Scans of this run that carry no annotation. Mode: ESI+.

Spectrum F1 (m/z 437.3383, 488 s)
437.343 (999)
421.373 (174)
395.302 (107)
341.235 (96)
323.154 (81)
285.206 (81)
279.267 (98)
231.104 (81)
183.124 (70)
137.141 (90)

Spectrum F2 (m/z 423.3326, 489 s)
423.327 (71)
421.350 (137)
407.369 (101)
385.282 (999)
363.310 (97)
245.130 (146)
223.146 (242)
141.167 (228)
99.119 (72)
85.103 (98)

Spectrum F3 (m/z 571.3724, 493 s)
571.372 (999)
569.438 (293)
551.458 (45)
432.214 (68)
431.223 (164)
431.180 (61)
424.354 (95)
423.356 (88)
367.240 (116)
305.075 (50)

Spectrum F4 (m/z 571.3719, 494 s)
571.372 (999)
569.439 (209)
432.217 (58)
431.218 (209)
431.128 (39)
423.363 (65)
367.228 (59)
305.080 (42)
217.187 (36)
151.074 (33)

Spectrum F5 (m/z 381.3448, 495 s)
379.344 (681)
223.139 (817)
201.165 (636)
173.137 (942)
145.106 (749)
141.164 (942)
109.099 (806)
99.111 (772)
99.087 (749)
82.991 (999)

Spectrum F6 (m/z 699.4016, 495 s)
697.516 (32)
407.373 (24)
397.215 (23)
338.104 (225)
337.107 (999)
337.011 (28)
306.141 (24)
275.269 (22)
227.133 (29)
189.118 (21)

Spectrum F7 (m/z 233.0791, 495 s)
233.082 (999)
179.215 (85)

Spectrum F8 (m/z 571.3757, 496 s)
571.372 (999)
569.439 (102)
432.222 (36)
432.188 (36)
431.214 (229)
431.153 (46)
368.250 (25)
367.243 (62)
305.076 (28)
217.103 (33)

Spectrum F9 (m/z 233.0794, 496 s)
109.999 (980)
75.010 (999)

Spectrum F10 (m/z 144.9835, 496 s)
144.987 (999)
123.974 (139)
121.964 (625)
121.945 (129)

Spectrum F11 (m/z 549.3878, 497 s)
549.390 (867)
409.226 (470)
405.232 (999)
327.251 (931)
327.209 (341)
265.096 (743)
265.079 (594)
195.179 (312)
185.123 (320)
109.063 (354)

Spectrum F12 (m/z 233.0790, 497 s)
233.080 (999)
175.149 (186)

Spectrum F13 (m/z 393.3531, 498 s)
393.348 (999)
309.249 (259)
295.242 (221)
253.198 (200)
209.073 (209)
189.168 (267)
149.029 (328)
139.146 (218)
131.089 (349)
83.086 (322)

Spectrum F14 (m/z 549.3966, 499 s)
547.405 (391)
405.233 (518)
328.263 (305)
327.251 (999)
295.215 (466)
277.221 (490)
277.182 (426)
265.080 (722)
223.147 (302)
137.034 (394)

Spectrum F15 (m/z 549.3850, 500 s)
549.387 (931)
547.400 (482)
409.233 (471)
405.250 (392)
327.248 (999)
295.215 (607)
265.086 (648)
239.237 (599)
197.156 (501)
129.055 (543)

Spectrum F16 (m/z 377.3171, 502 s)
375.298 (130)
251.183 (123)
237.166 (181)
231.214 (169)
206.158 (111)
155.184 (147)
142.169 (150)
141.159 (287)
113.127 (150)
85.102 (999)

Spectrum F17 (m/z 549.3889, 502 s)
549.392 (529)
341.243 (326)
337.097 (462)
327.249 (565)
295.226 (924)
295.210 (999)
278.211 (306)
277.219 (924)
259.209 (351)
177.126 (342)

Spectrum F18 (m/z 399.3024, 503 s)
399.297 (999)
382.344 (50)
381.315 (46)
226.020 (60)
187.128 (51)
157.099 (48)
153.133 (51)
137.133 (46)
134.041 (47)
98.103 (46)

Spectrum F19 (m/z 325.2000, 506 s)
325.198 (999)
269.137 (54)
186.218 (69)
171.103 (68)
167.170 (68)

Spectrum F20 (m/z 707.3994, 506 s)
707.396 (999)
653.339 (45)
651.329 (39)
613.325 (63)
579.278 (37)
505.273 (49)
365.124 (177)
337.110 (72)
315.033 (44)
297.030 (49)

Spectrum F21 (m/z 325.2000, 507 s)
325.202 (999)
323.319 (37)
323.196 (45)
307.202 (76)
269.132 (62)
268.134 (56)

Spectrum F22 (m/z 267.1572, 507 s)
267.156 (999)
212.199 (91)
209.794 (31)
139.071 (127)

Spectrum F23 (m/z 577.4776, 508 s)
577.476 (649)
575.391 (282)
365.128 (431)
296.231 (317)
295.226 (999)
277.220 (437)
259.206 (223)
233.219 (208)
195.142 (221)
163.151 (251)

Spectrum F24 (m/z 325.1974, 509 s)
325.199 (999)
323.341 (57)
323.276 (52)
269.143 (33)
233.233 (59)
213.167 (75)
181.155 (49)
171.087 (82)
168.101 (72)
163.107 (61)

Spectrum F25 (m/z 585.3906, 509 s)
585.389 (999)
583.443 (210)
582.380 (57)
445.229 (173)
431.164 (43)
381.250 (49)
329.161 (32)
305.077 (34)
283.275 (37)
238.163 (34)

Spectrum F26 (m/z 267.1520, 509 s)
251.216 (999)
211.111 (924)

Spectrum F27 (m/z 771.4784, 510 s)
771.479 (999)
769.573 (86)
768.577 (35)
767.521 (44)
631.333 (56)
631.286 (53)
568.356 (42)
567.339 (99)
441.316 (38)
305.065 (37)

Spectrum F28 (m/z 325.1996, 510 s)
325.199 (999)
323.172 (106)
322.258 (43)
305.165 (68)
268.169 (95)
189.061 (87)
169.088 (69)
137.062 (82)
99.075 (118)

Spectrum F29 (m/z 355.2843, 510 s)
355.281 (999)
353.213 (117)
267.260 (60)
222.038 (81)
109.098 (51)

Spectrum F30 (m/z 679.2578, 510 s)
677.499 (124)
677.452 (176)
676.359 (88)
366.135 (274)
365.139 (999)
365.102 (268)
338.112 (111)
337.108 (614)
337.072 (173)
180.990 (90)

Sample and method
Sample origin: Homo sapiens
MS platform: maXis
Preparation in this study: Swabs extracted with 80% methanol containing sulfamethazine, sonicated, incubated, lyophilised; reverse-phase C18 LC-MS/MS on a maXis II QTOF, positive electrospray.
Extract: 80% methanol
Clinical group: deceased
Method: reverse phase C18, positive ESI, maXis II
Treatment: decomposition of donor body outdoors
Material: skin swab
Dataset: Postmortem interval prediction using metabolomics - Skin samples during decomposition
